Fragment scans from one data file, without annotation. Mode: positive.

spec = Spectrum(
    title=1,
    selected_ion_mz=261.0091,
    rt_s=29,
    peakList=[
    (117.0397,11),
    (127.0242,13),
    (145.0348,24),
    (171.0140,20),
    (189.0245,23),
    (199.0090,16),
    (217.0194,11),
    (261.0093,100)
]
)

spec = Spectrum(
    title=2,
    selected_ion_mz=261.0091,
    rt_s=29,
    peakList=[
    (145.0347,29),
    (171.0139,17),
    (189.0245,28),
    (199.0087,17),
    (261.0092,100)
]
)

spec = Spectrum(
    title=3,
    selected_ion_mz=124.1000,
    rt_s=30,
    peakList=[
    (59.0676,2),
    (77.0913,100),
    (124.1001,30)
]
)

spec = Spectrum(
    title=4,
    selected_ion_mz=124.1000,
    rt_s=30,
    peakList=[
    (118.0862,100),
    (119.0896,6),
    (124.1000,5)
]
)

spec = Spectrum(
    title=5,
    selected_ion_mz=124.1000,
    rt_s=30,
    peakList=[
    (59.0677,2),
    (77.0913,100),
    (124.1001,29)
]
)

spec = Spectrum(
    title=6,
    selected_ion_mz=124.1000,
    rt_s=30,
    peakList=[
    (59.0677,2),
    (77.0913,100),
    (78.0671,4),
    (124.1001,29)
]
)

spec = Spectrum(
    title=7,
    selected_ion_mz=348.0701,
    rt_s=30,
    peakList=[
    (185.1273,9),
    (189.1233,100),
    (190.1265,8),
    (348.0701,98)
]
)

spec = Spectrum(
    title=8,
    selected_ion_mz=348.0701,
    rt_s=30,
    peakList=[
    (97.0285,4),
    (136.0619,100),
    (348.0705,56)
]
)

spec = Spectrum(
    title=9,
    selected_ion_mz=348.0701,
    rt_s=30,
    peakList=[
    (97.0285,4),
    (136.0619,100),
    (348.0706,56)
]
)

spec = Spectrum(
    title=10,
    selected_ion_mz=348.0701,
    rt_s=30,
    peakList=[
    (97.0284,4),
    (136.0618,100),
    (348.0705,57)
]
)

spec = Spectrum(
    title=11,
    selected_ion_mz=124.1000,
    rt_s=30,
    peakList=[
    (59.0677,12),
    (77.0913,100),
    (124.1002,8)
]
)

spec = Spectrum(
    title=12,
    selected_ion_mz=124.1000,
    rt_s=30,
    peakList=[
    (59.0677,12),
    (77.0913,100),
    (78.0671,3),
    (96.0444,3),
    (124.1000,9)
]
)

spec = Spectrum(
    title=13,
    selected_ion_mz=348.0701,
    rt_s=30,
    peakList=[
    (97.0284,9),
    (136.0619,100),
    (348.0707,9)
]
)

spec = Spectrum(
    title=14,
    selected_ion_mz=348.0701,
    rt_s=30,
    peakList=[
    (97.0284,9),
    (136.0619,100),
    (348.0703,8)
]
)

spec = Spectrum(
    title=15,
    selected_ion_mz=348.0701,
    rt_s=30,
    peakList=[
    (97.0284,8),
    (136.0619,100),
    (348.0707,8)
]
)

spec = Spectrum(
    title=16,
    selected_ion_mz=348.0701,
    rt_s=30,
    peakList=[
    (97.0285,4),
    (136.0619,100),
    (348.0708,59)
]
)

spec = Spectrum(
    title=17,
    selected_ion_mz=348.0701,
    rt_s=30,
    peakList=[
    (97.0285,4),
    (136.0619,100),
    (348.0708,55)
]
)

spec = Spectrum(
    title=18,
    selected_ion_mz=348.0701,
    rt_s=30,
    peakList=[
    (97.0284,4),
    (136.0619,100),
    (348.0706,59)
]
)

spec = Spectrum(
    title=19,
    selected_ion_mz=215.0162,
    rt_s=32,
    peakList=[
    (197.0063,1),
    (215.0163,100)
]
)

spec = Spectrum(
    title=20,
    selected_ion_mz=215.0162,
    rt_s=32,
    peakList=[
    (197.0055,1),
    (215.0164,100)
]
)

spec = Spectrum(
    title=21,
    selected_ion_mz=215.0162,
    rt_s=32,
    peakList=[
    (58.0651,1),
    (70.0651,1),
    (169.0108,1),
    (215.0163,100)
]
)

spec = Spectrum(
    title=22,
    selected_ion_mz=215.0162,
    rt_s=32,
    peakList=[
    (70.0651,2),
    (215.0163,100)
]
)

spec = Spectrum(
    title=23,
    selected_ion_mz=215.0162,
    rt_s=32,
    peakList=[
    (70.0651,2),
    (215.0163,100)
]
)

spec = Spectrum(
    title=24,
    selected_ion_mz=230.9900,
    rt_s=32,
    peakList=[
    (116.0706,42),
    (230.9905,100)
]
)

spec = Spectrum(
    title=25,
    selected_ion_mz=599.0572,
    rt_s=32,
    peakList=[
    (389.0198,18),
    (407.0308,100)
]
)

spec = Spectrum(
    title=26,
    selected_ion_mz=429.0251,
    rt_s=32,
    peakList=[
    (62.9817,9),
    (103.0130,13),
    (132.9873,36),
    (236.9983,100)
]
)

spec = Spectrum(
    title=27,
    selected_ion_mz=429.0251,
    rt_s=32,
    peakList=[
    (62.9817,9),
    (103.0131,12),
    (132.9873,40),
    (236.9984,100)
]
)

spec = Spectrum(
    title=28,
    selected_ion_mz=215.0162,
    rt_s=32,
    peakList=[
    (58.0650,3),
    (61.0002,2),
    (70.0652,1),
    (215.0163,100)
]
)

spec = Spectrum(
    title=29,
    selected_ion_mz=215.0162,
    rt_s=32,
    peakList=[
    (70.0651,7),
    (215.0164,100)
]
)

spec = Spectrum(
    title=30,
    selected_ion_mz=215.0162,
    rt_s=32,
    peakList=[
    (70.0650,9),
    (215.0163,100)
]
)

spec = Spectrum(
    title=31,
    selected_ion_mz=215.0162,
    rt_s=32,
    peakList=[
    (215.0165,100)
]
)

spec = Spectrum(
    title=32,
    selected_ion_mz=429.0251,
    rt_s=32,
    peakList=[
    (62.9817,8),
    (103.0131,9),
    (132.9872,34),
    (236.9982,100)
]
)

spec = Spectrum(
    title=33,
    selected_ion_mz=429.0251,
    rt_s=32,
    peakList=[
    (62.9818,9),
    (103.0128,11),
    (132.9874,36),
    (236.9983,100)
]
)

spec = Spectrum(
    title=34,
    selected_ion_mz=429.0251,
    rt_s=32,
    peakList=[
    (103.0129,12),
    (132.9873,37),
    (236.9983,100)
]
)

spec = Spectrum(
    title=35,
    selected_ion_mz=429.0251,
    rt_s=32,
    peakList=[
    (132.9873,33),
    (236.9982,100)
]
)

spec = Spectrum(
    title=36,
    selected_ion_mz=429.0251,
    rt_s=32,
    peakList=[
    (132.9872,18),
    (236.9983,100)
]
)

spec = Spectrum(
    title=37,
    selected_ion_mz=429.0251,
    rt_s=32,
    peakList=[
    (132.9873,18),
    (236.9983,100)
]
)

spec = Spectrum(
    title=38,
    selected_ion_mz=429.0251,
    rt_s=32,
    peakList=[
    (132.9873,19),
    (236.9983,100)
]
)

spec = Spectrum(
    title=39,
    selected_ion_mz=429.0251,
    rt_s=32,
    peakList=[
    (132.9873,19),
    (236.9982,100)
]
)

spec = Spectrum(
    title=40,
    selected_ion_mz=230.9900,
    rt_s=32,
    peakList=[
    (116.0706,25),
    (230.9905,100)
]
)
